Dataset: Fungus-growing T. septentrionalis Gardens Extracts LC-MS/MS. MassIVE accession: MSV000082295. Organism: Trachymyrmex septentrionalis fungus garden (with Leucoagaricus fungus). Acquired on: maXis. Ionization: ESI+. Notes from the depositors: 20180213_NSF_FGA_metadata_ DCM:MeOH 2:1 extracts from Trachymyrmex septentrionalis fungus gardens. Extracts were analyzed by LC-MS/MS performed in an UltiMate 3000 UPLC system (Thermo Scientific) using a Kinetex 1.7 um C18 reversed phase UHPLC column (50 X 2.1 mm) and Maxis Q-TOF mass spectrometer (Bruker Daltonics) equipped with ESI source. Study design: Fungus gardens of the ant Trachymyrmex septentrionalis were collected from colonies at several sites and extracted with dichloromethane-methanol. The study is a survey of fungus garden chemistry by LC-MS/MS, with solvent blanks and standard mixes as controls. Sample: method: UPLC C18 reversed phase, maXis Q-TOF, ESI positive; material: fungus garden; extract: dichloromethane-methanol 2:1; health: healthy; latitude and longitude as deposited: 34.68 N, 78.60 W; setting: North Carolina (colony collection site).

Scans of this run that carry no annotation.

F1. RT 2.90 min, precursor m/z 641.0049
[213.1175 22], [233.0119 17], [242.7825 22]
[308.6692 31], [437.2775 15], [440.8331 18]
[455.5090 21], [456.0148 24], [479.8203 16]
[519.9984 21], [539.9927 24], [582.0204 38]
[583.0082 16], [602.0182 100], [602.1074 26]
[603.0261 54], [603.0692 30], [607.4400 14]
[613.2848 23], [620.9616 18], [621.0059 15]
[641.0059 25]

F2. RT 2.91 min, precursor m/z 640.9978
[183.1005 8], [243.1506 5], [248.9836 5]
[267.9183 6], [284.1176 6], [289.9215 5]
[324.0003 7], [352.7234 6], [490.9381 5]
[491.0418 6], [518.0016 6], [526.7687 6]
[540.0070 17], [548.1075 5], [558.1290 7]
[581.2659 5], [582.0549 10], [602.0356 100]
[603.0231 17], [623.0030 8], [638.3242 6]
[641.0042 16]

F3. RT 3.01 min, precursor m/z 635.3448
[167.1267 11], [181.0944 13], [184.1474 11]
[199.1087 11], [211.1360 13], [217.0787 14]
[217.1052 20], [218.1305 14], [252.1616 23]
[294.1803 13], [314.1593 100], [314.2139 41]
[315.1789 27], [322.1755 27], [392.2272 11]
[419.2169 13], [420.2253 12], [421.0970 17]
[427.2438 12], [427.2747 11], [454.7022 12]
[516.2111 12]

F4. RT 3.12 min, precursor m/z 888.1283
[210.0889 13], [242.8645 9], [244.7779 15]
[267.1071 54], [268.1136 11], [269.1520 8]
[294.0530 9], [331.9300 13], [335.1190 11]
[360.9942 12], [415.1840 9], [417.1780 11]
[425.9879 9], [489.7900 9], [492.5496 12]
[501.0380 9], [642.2194 13], [644.0186 100]
[645.0102 15], [653.7887 11], [738.3824 14]
[809.1141 10]

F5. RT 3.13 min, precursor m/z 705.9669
[269.0453 21], [328.8528 15], [402.8409 14]
[415.9792 12], [441.1045 13], [467.9241 18]
[499.9399 16], [509.9533 11], [512.1169 13]
[519.8611 11], [520.0099 13], [532.9079 12]
[539.9648 14], [582.0286 22], [601.9965 19]
[602.0384 14], [602.0797 11], [620.9905 13]
[634.1337 20], [643.9600 25], [644.0325 100]
[645.0327 24]

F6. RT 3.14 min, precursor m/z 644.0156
[143.9864 15], [204.9439 14], [218.8593 12]
[245.9723 14], [393.9390 11], [418.9707 12]
[435.9871 17], [456.0089 13], [457.9481 17]
[491.2682 11], [518.0005 19], [518.1757 13]
[601.9366 14], [602.0304 100], [602.9979 16]
[603.0450 39], [618.9901 11], [620.9260 12]
[639.8984 13], [640.9758 15], [641.4725 16]
[644.0140 82]

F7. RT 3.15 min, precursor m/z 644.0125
[198.9011 13], [242.0831 15], [272.0023 19]
[300.8980 13], [334.9373 19], [355.9615 15]
[425.2786 14], [439.0026 13], [455.9756 15]
[460.8609 18], [467.0445 13], [499.0273 15]
[518.0345 21], [538.0009 13], [540.0203 17]
[541.9149 14], [582.0212 53], [599.2076 14]
[601.9502 21], [602.0449 100], [603.0344 19]
[620.0629 18]

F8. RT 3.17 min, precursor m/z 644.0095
[290.9778 16], [336.9490 12], [393.9477 11]
[417.8714 11], [437.9660 14], [455.9696 18]
[472.8171 12], [480.8109 12], [480.9904 13]
[548.8308 10], [552.2025 15], [555.7045 11]
[579.1008 13], [581.9603 16], [582.0231 27]
[601.4929 14], [602.0308 100], [602.2013 13]
[602.9907 11], [603.0281 15], [604.0522 10]
[629.7570 14]

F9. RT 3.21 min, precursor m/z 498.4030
[100.1143 12], [128.0628 4], [129.0740 4]
[164.1463 4], [209.1685 14], [210.1529 45]
[226.1971 7], [227.1920 6], [228.1677 5]
[228.1924 5], [238.0539 3], [295.0794 4]
[308.2785 4], [326.2852 5], [327.2975 5]
[336.2331 7], [337.2120 6], [435.3287 39]
[436.3381 6], [453.3442 100], [454.3394 22]
[455.3475 4]

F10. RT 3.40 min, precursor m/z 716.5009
[166.0873 14], [216.1254 12], [302.8710 13]
[328.8421 11], [329.4023 11], [343.9073 15]
[392.6726 13], [509.9871 14], [540.0124 26]
[600.5410 12], [602.0248 100], [603.0159 16]
[603.0671 23], [637.9667 15], [641.0046 29]
[641.4908 13], [659.9528 13], [660.0065 16]
[679.9648 17], [680.0050 31], [697.9497 14]
[697.9917 54]

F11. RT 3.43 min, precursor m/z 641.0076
[144.1060 14], [245.9751 8], [253.1292 10]
[304.8282 10], [311.1532 17], [331.0241 11]
[331.9593 9], [334.1991 14], [349.9684 14]
[371.9001 10], [415.1246 12], [420.8338 9]
[456.0150 16], [467.2210 12], [519.0021 8]
[522.0065 11], [601.6351 12], [602.0112 100]
[602.9545 8], [603.0386 26], [622.0142 9]
[639.0323 13]

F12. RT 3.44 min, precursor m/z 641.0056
[99.0466 11], [188.0648 10], [255.0627 14]
[292.9343 15], [375.3591 10], [403.7733 15]
[428.0321 18], [428.0602 12], [437.9331 12]
[455.9904 11], [468.8330 16], [496.8670 10]
[516.0112 10], [517.9936 10], [540.0253 16]
[586.0671 12], [593.3883 10], [602.0264 100]
[602.1884 11], [603.0106 33], [630.9710 10]
[637.9863 10]

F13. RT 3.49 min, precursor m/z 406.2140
[131.0555 5], [133.0843 8], [136.9388 7]
[177.1089 5], [204.8858 5], [207.0506 12]
[215.1426 6], [257.0393 5], [262.1156 6]
[280.7528 4], [287.1451 4], [291.9692 6]
[339.2129 4], [341.2331 5], [344.9663 4]
[352.8467 5], [354.0208 5], [359.2463 5]
[378.3557 4], [391.1089 4], [403.6991 19]
[406.2170 100]

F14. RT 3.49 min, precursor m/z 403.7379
[133.0686 46], [133.0876 30], [147.0779 31]
[148.0752 44], [199.0921 32], [207.0689 34]
[233.0689 100], [323.2107 68], [324.1442 44]
[328.1072 32], [341.2392 35], [347.1580 48]
[356.9852 38], [374.9913 37], [381.2078 68]
[393.0941 21]

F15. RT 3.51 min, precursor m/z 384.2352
[100.0744 4], [156.1120 4], [156.1360 25]
[157.1416 4], [163.9186 3], [178.1178 16]
[178.1496 3], [183.1455 75], [183.2365 3]
[184.1498 18], [186.1352 3], [205.1294 100]
[205.1683 3], [220.1237 3], [257.1173 3]
[269.1156 3], [295.1913 3], [302.0015 2]
[303.8141 3], [331.2146 5], [335.1415 3]
[349.2234 3]

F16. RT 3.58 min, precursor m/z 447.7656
[124.0740 94], [133.0809 88], [134.0880 80]
[160.9753 88], [177.0791 75], [177.1136 100]
[178.0961 95], [214.8895 74], [218.0992 74]
[221.1322 97], [224.9447 93], [230.8848 55]
[238.0669 57], [238.9866 81], [262.1143 83]
[283.1863 86], [303.1060 59], [306.1402 84]
[359.1306 83], [411.2009 69]

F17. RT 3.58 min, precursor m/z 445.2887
[107.0650 68], [120.0692 54], [133.0894 89]
[148.9787 59], [166.8642 62], [175.0605 53]
[177.1139 100], [195.1123 65], [201.1414 69]
[218.1026 53], [234.0984 68], [248.9411 69]
[265.1433 57], [273.0057 53], [277.0949 56]
[286.1272 55], [347.1848 57], [391.1287 49]
[410.1737 45], [425.2220 63], [436.2057 54]
[437.2430 49]

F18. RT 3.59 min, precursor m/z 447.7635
[133.0694 17], [133.0857 100], [134.0990 18]
[135.0990 18], [160.1067 17], [166.0871 39]
[167.0907 17], [196.0794 18], [205.1277 15]
[221.1386 24], [233.0480 17], [265.0056 15]
[271.0648 15], [284.1127 15], [337.1658 17]
[376.9807 18], [380.0163 23], [401.1507 15]
[412.0940 14], [420.8130 14], [425.2124 17]
[425.2376 21]

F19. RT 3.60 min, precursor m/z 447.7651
[113.0973 63], [120.0646 51], [133.0886 100]
[161.0060 54], [177.1105 60], [189.0350 56]
[196.0814 61], [202.0790 43], [219.0161 51]
[233.0944 57], [251.0719 51], [258.9122 51]
[259.0857 68], [303.1312 54], [323.2310 51]
[336.7804 47], [353.2020 51], [359.2241 59]
[359.2491 61], [393.0872 70], [394.0078 46]
[396.9832 67]

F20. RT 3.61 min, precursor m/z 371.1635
[181.0076 10], [209.1182 7], [243.0479 7]
[243.9040 11], [247.9361 9], [249.9413 8]
[249.9630 8], [251.1037 8], [264.9435 8]
[268.9771 7], [269.9768 14], [277.9680 13]
[278.0194 8], [286.0113 13], [308.2204 10]
[313.9594 10], [329.1204 10], [331.9501 8]
[350.9514 7], [371.1624 100]

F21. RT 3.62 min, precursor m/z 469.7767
[133.0745 90], [133.0873 83], [133.1121 50]
[166.0924 66], [175.0976 70], [177.0908 58]
[177.1265 60], [179.0852 65], [199.1021 62]
[221.1270 100], [262.1198 67], [279.0570 82]
[285.0669 55], [286.1610 53], [305.1593 55]
[315.9417 51], [341.1376 52], [344.9233 64]
[353.2224 70], [403.1889 66], [437.2507 64]
[447.1404 64]

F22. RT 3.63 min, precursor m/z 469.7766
[133.0907 88], [133.1147 44], [177.1126 100]
[179.1353 52], [196.1226 41], [211.0404 41]
[219.1201 43], [221.1561 62], [246.9675 35]
[248.9579 32], [263.1255 30], [272.1208 50]
[313.1637 29], [351.2108 36], [381.1309 28]
[382.2109 36], [384.8931 37], [385.7977 38]
[387.2048 27], [397.2218 27], [439.2663 27]

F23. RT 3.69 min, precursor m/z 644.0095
[207.0669 20], [371.9721 12], [373.9322 12]
[482.0396 10], [482.1750 15], [498.2773 13]
[518.9966 14], [521.9424 13], [538.9446 12]
[540.0174 10], [562.0469 13], [582.0430 12]
[602.0128 51], [602.0817 25], [602.9855 11]
[603.0925 13], [603.9995 15], [604.0455 12]
[639.9554 15], [641.3580 13], [642.0762 12]
[644.0118 100]

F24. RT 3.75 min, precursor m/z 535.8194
[119.0898 39], [133.0884 100], [177.1107 60]
[194.9303 37], [219.0515 27], [221.1436 36]
[243.0927 35], [244.9915 21], [287.1474 51]
[296.9323 49], [326.2113 21], [366.9622 26]
[428.9435 21], [479.2321 27], [506.2885 34]

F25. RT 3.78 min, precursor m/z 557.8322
[117.0864 34], [133.0846 98], [144.0753 87]
[145.0157 52], [172.9682 35], [177.1119 100]
[221.1345 63], [221.1626 35], [227.0990 55]
[263.1480 44], [265.1638 34], [279.9829 43]
[286.9787 49], [291.0827 36], [293.0811 36]
[306.1680 51], [315.0992 35], [322.1213 47]
[328.6728 67], [361.9926 35], [445.1952 44]
[462.2102 43]

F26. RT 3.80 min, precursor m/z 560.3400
[102.0687 19], [111.0745 18], [119.0447 17]
[124.0774 39], [133.0832 100], [136.0792 17]
[144.8595 33], [176.0989 11], [177.1134 22]
[181.0558 21], [199.0142 10], [221.1347 12]
[277.0924 16], [295.9350 10], [339.3200 11]
[360.0402 15], [387.9158 10], [390.9070 35]
[392.9155 13], [470.2648 12], [553.3049 15]
[557.2879 26]

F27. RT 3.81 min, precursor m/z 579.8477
[133.0846 100], [135.0946 19], [144.0801 44]
[161.1175 17], [166.0839 43], [167.1148 15]
[177.1121 45], [178.0934 18], [178.1175 19]
[221.1267 17], [223.1054 18], [254.1420 30]
[277.1602 15], [283.1701 30], [309.2118 17]
[408.2366 20], [415.8486 15], [441.5167 24]
[445.0994 18], [461.8746 20], [482.2910 17]
[571.8214 19]

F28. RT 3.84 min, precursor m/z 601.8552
[111.0975 12], [131.0667 12], [133.0853 100]
[144.0726 18], [166.0855 19], [177.1105 90]
[199.9936 11], [219.1170 14], [254.1454 19]
[324.9060 12], [347.1625 11], [353.0165 13]
[354.2178 14], [372.0009 11], [401.9130 12]
[421.0878 11], [425.1864 14], [440.0849 11]
[453.1490 15], [539.9852 12], [596.3390 16]
[599.9393 16]

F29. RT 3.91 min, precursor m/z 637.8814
[120.0759 18], [133.0866 20], [134.0886 22]
[177.1126 30], [188.0876 21], [221.1373 35]
[260.8546 17], [298.8879 16], [313.1155 15]
[335.9352 14], [352.9091 16], [363.0299 20]
[445.9809 16], [466.9589 13], [568.9113 18]
[581.0674 14], [581.1459 19], [592.9451 16]
[602.0131 100], [603.0302 18], [618.0098 19]
[618.3514 15]

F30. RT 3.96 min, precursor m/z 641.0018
[162.9604 16], [191.1017 15], [289.9811 21]
[314.1455 17], [450.0429 16], [450.0965 20]
[464.0092 16], [508.1429 15], [513.9491 22]
[518.9791 28], [540.0224 21], [601.5802 23]
[601.8548 15], [601.9406 22], [601.9951 84]
[602.0357 100], [603.0065 42], [603.0651 25]
[604.0575 19], [606.0308 16], [622.0608 17]
[640.9933 54]

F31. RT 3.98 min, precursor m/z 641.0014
[223.0791 11], [346.0332 10], [362.9543 10]
[372.9598 12], [387.9635 12], [409.6581 10]
[439.1379 16], [442.8359 9], [491.9861 10]
[511.1773 11], [519.3776 11], [530.1841 11]
[538.0159 17], [540.0131 17], [541.9959 20]
[556.1862 10], [582.0209 37], [602.0240 100]
[602.9987 12], [603.0599 18], [604.0378 10]
[641.0096 39]

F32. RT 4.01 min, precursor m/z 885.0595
[260.3039 6], [264.0248 100], [265.0313 27]
[265.1434 5], [267.0332 6], [280.9099 5]
[281.0778 6], [294.1772 7], [306.0144 6]
[341.8637 5], [380.9720 10], [407.9078 7]
[504.9036 8], [558.0710 8], [587.8794 5]
[622.0169 5], [644.0041 11], [644.0522 7]
[659.9540 5], [691.0233 6], [780.4340 5]
[804.0008 5]

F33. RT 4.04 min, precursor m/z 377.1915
[107.0451 9], [131.0937 12], [133.9706 9]
[135.0762 100], [135.1265 11], [191.0645 7]
[204.0852 9], [209.0892 8], [209.1264 27]
[209.8972 14], [213.0236 5], [227.0363 11]
[229.0730 9], [251.8597 5], [265.1422 8]
[295.1829 11], [316.2160 7], [317.1157 5]

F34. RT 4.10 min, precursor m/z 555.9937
[102.0674 19], [107.0741 13], [133.0889 100]
[144.0701 14], [164.0257 18], [166.0847 17]
[177.1050 39], [178.0290 12], [178.1021 13]
[221.1465 13], [283.2012 15], [293.6792 18]
[298.2161 15], [305.1510 18], [327.1745 15]
[353.2021 18], [442.2973 17], [447.1300 12]
[469.2547 12], [489.1976 14], [517.0405 16]
[549.2517 12]

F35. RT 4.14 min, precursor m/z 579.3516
[102.0542 19], [132.8812 18], [133.0893 100]
[146.0884 23], [177.1137 42], [178.1364 15]
[221.1260 29], [221.1453 25], [257.0821 14]
[260.9655 21], [283.1733 31], [287.1609 14]
[296.2283 15], [347.1852 22], [350.1627 18]
[351.1503 17], [359.1895 24], [368.8666 14]
[369.0286 16], [403.2238 16], [501.3531 14]
[562.0674 16]

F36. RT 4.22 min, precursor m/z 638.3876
[102.0704 22], [133.0853 30], [134.0604 18]
[146.0832 14], [162.9158 14], [168.1188 16]
[177.1025 32], [178.1000 13], [199.1135 21]
[288.0664 16], [331.1441 14], [455.1077 15]
[483.3102 19], [487.1563 15], [512.2293 20]
[548.5342 20], [551.8341 14], [552.2802 12]
[595.9330 15], [597.3331 15], [601.8640 13]
[602.0215 100]

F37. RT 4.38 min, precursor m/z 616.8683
[102.0671 34], [117.0919 38], [133.0844 73]
[155.0964 51], [168.0936 29], [170.0100 42]
[177.1031 60], [177.1292 40], [196.0795 49]
[197.0715 41], [221.1362 100], [315.2167 32]
[351.9709 44], [375.2212 38], [414.1159 32]
[436.0429 40], [437.2545 30], [438.9966 41]
[475.2577 31], [496.0179 34], [512.1967 35]
[558.0186 29]

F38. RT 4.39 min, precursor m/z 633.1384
[117.0855 15], [133.0523 26], [133.0869 100]
[134.0778 15], [135.1149 14], [144.0603 16]
[147.0846 17], [166.0668 16], [177.0881 17]
[177.1067 27], [221.0944 17], [221.1600 15]
[269.1317 16], [308.1880 23], [311.2099 16]
[331.1341 15], [372.2052 16], [375.9211 14]
[421.2328 15], [452.7908 18], [516.9728 13]
[537.0363 14]

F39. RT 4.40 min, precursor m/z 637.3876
[115.0737 21], [117.0901 17], [123.0363 22]
[133.0857 100], [135.0733 18], [135.1028 25]
[152.0548 20], [177.1163 38], [190.1285 19]
[225.1010 18], [243.1301 22], [328.2233 19]
[339.1627 18], [343.0763 18], [380.1879 22]
[443.3004 18], [525.9090 18], [526.3917 18]
[558.9974 21], [572.8453 18], [602.0157 28]
[603.0327 19]

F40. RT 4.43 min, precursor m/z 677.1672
[102.0588 23], [113.0612 12], [117.0859 14]
[124.0758 13], [131.0781 14], [133.0591 12]
[133.0850 100], [144.0640 14], [146.0885 12]
[166.0974 15], [167.0838 12], [175.0978 16]
[177.1156 63], [181.1008 16], [188.0976 17]
[210.1271 13], [221.1450 22], [279.8329 12]
[338.0233 12], [423.1348 12], [450.9977 12]
[491.2504 12]

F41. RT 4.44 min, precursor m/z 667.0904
[102.0984 3], [133.0842 6], [146.0936 3]
[149.0349 3], [177.1153 2], [196.0910 4]
[204.0667 2], [251.0873 2], [393.9718 4]
[398.0977 2], [413.9885 2], [415.9756 4]
[476.0103 3], [477.9940 4], [540.0040 8]
[558.0211 4], [603.0399 3], [622.0253 100]
[623.0301 10], [623.0582 11], [624.0424 3]

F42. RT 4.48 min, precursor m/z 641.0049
[133.0881 21], [155.1046 21], [179.0841 20]
[189.7736 21], [209.1184 20], [213.1097 17]
[214.0648 22], [262.0819 21], [275.1235 18]
[296.0894 17], [299.0233 17], [334.1560 17]
[372.1795 19], [527.5259 18], [538.0844 22]
[593.0607 18], [601.9517 33], [601.9929 83]
[602.0536 100], [603.0582 28], [611.4860 20]
[625.4720 19]

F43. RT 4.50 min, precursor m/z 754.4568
[102.0677 19], [124.0779 18], [133.0877 100]
[135.1047 15], [142.0925 16], [166.0925 40]
[177.1126 99], [187.0880 16], [190.1207 16]
[199.1288 21], [201.1382 19], [221.1156 27]
[221.1329 24], [223.1450 15], [232.1232 15]
[254.1473 18], [355.2181 19], [405.2036 20]
[467.2875 15], [622.0182 18], [711.9371 17]
[714.0057 15]

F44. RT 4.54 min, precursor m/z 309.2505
[100.0773 27], [105.0639 17], [111.0438 21]
[112.0494 11], [127.0832 12], [128.0649 25]
[129.0308 11], [129.0514 12], [133.0627 43]
[136.9306 12], [182.1519 100], [184.1533 11]
[185.1820 10], [204.7994 10], [209.1305 11]
[209.1562 30], [210.1465 94], [211.1157 23]
[211.1538 20], [215.0682 10], [222.0377 12]
[307.2338 10]

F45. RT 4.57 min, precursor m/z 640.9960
[133.0858 67], [144.0803 27], [168.0897 15]
[175.0904 12], [177.1132 47], [233.0806 16]
[242.2864 15], [268.9883 12], [272.9545 12]
[304.1518 21], [311.0049 15], [453.2173 16]
[503.2549 13], [504.8135 18], [520.0142 13]
[539.9884 12], [540.0109 12], [544.9643 14]
[560.8741 14], [582.0164 22], [601.9882 63]
[602.0353 100]

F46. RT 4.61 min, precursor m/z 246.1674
[101.0594 52], [102.0598 7], [111.0232 12]
[111.0474 100], [112.0443 9], [120.9938 8]
[123.0091 15], [129.0320 8], [129.0544 39]
[141.0244 8], [150.1107 7], [157.0115 15]
[159.0402 9], [167.0023 21], [167.9992 9]
[170.1001 9], [175.0194 10], [185.0102 27]
[202.0861 8], [203.0035 13], [203.0268 13]
[221.0358 10]

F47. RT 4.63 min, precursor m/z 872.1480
[181.9545 3], [185.0180 5], [194.8884 5]
[251.1290 100], [251.1712 5], [252.1328 21]
[307.1049 5], [432.9831 3], [464.1675 5]
[529.7142 4], [540.9786 4], [560.9232 4]
[573.5016 3], [618.2846 3], [624.7352 4]
[644.0189 42], [645.0366 11], [679.0340 3]
[790.9948 3], [811.4552 4], [856.1403 6]
[869.3923 3]

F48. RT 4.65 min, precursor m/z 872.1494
[124.0687 6], [248.0366 4], [251.1222 100]
[252.1264 15], [255.1442 5], [269.1338 4]
[286.0927 5], [310.9428 5], [389.8140 4]
[393.1535 5], [438.9456 4], [485.1524 6]
[510.6680 6], [512.9684 6], [525.2512 4]
[573.2078 4], [598.9144 5], [622.9836 4]
[644.0086 20], [644.0451 24], [645.0167 5]
[784.2186 7]

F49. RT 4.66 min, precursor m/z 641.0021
[102.0692 23], [117.0933 40], [124.0740 19]
[133.0831 100], [159.0977 43], [177.1167 31]
[228.0215 20], [342.0837 22], [351.9386 17]
[416.0101 23], [429.0201 21], [456.9820 18]
[475.3891 19], [499.5161 21], [537.1153 23]
[537.9971 17], [540.0072 20], [602.0002 47]
[602.0366 52], [603.0032 20], [617.9607 18]
[640.9970 23]

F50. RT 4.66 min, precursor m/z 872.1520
[204.8906 7], [249.0795 5], [251.1246 100]
[252.1251 18], [256.9551 6], [267.0408 5]
[287.1396 6], [289.1422 8], [293.0852 6]
[408.1536 6], [419.7250 7], [448.8906 5]
[473.6795 7], [477.8105 6], [514.9448 5]
[531.9367 5], [544.1172 5], [641.1262 6]
[644.0234 34], [699.1534 7], [713.9260 5]
[867.5436 5]

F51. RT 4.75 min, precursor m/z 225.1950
[100.0883 29], [100.1158 38], [113.9648 17]
[127.0686 16], [137.0590 21], [143.1189 100]
[144.1172 18], [168.0001 21], [195.1040 18]
[206.1419 14], [208.0459 25]

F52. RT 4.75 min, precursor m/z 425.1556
[144.0855 14], [145.0172 8], [170.9847 7]
[224.0922 12], [225.0965 17], [225.2270 9]
[226.0963 12], [228.0385 11], [229.1274 8]
[241.0912 9], [281.0706 9], [282.8918 6]
[285.1135 10], [293.0415 8], [305.1049 9]
[313.1990 10], [323.2525 14], [327.1393 7]
[334.9489 13], [361.1225 9], [408.3995 7]
[425.1558 100]

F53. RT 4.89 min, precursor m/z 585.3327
[121.0979 21], [125.0678 19], [159.0654 35]
[181.0857 24], [202.0983 23], [202.1167 33]
[202.1471 15], [216.1194 100], [232.9058 18]
[268.0988 15], [274.9029 14], [278.8955 13]
[324.2094 28], [349.1658 16], [369.2127 16]
[371.2074 51], [402.7177 22], [413.9764 14]
[456.0083 24], [523.1034 13], [539.2943 18]
[558.0402 22]

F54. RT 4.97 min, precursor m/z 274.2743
[97.9970 32], [103.0548 48], [104.9332 28]
[106.0945 60], [122.0889 46], [132.0230 46]
[141.0636 36], [147.0024 45], [193.1155 32]
[201.1339 43], [208.1411 32], [211.1264 27]
[224.0032 39], [230.2389 65], [256.2747 100]
[256.3034 65], [257.2412 68]

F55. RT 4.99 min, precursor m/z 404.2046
[99.0397 7], [102.0086 7], [103.0692 4]
[105.0664 100], [106.0766 5], [111.0427 8]
[112.9897 4], [119.0503 18], [120.0181 5]
[120.0508 8], [121.0624 69], [122.0375 8]
[122.0640 11], [123.0144 5], [142.0753 4]
[147.0575 19], [148.0727 4], [166.0433 5]
[171.1505 6], [185.0023 5], [200.0263 4]
[278.0746 8]

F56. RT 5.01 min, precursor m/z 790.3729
[105.0701 23], [117.9940 8], [121.0653 24]
[129.0591 8], [129.0798 8], [147.0690 14]
[222.1618 6], [267.1229 22], [289.0610 6]
[387.1229 5], [387.1828 26], [388.1815 7]
[409.1551 100], [410.1487 5], [483.0886 7]
[519.9931 6], [623.0196 5], [628.1689 7]
[659.9517 5], [692.0739 5], [711.8909 7]
[725.2610 6]

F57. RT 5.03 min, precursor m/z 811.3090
[177.0687 19], [185.0161 11], [225.1655 19]
[272.0624 14], [303.0588 12], [305.1059 14]
[409.1685 58], [414.9691 15], [422.2058 14]
[425.1474 100], [426.1484 38], [427.1526 18]
[471.5478 13], [541.2123 12], [550.9882 11]
[621.0973 20], [622.0436 16], [685.6652 11]
[693.1221 15], [706.0341 12], [713.8997 14]
[719.1475 12]

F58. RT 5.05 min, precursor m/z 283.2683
[95.0786 17], [105.0361 18], [116.0713 13]
[157.9337 17], [167.9655 12], [171.0909 10]
[179.0699 12], [184.1916 10], [214.2110 15]
[222.1368 10], [225.1172 15], [240.1542 19]
[240.2098 41], [240.2354 51], [241.2263 9]
[242.0646 16], [251.0781 10], [254.1767 16]
[254.2489 100], [255.2210 13], [255.2480 21]
[267.1924 18]

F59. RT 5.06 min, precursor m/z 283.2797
[97.9954 13], [119.0788 6], [147.0890 10]
[165.1608 11], [174.0952 8], [183.1854 10]
[202.0929 7], [203.9916 8], [207.0219 11]
[212.2002 9], [214.2194 14], [215.0941 6]
[215.2080 23], [233.0965 8], [240.2355 46]
[240.2673 13], [241.1985 7], [241.2383 12]
[254.2451 100], [255.2446 30], [263.0528 9]
[283.2783 13]

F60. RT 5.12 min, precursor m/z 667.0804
[124.9589 4], [185.9415 3], [203.1002 3]
[245.9175 2], [310.2198 3], [329.9560 3]
[331.9291 3], [369.0335 3], [391.0781 2]
[433.3813 3], [475.9504 3], [475.9890 4]
[540.0026 7], [540.0356 9], [622.0285 100]
[622.2252 4], [622.9355 4], [623.0240 14]
[623.0826 14], [624.0610 4], [633.2236 2]
[658.8871 3]
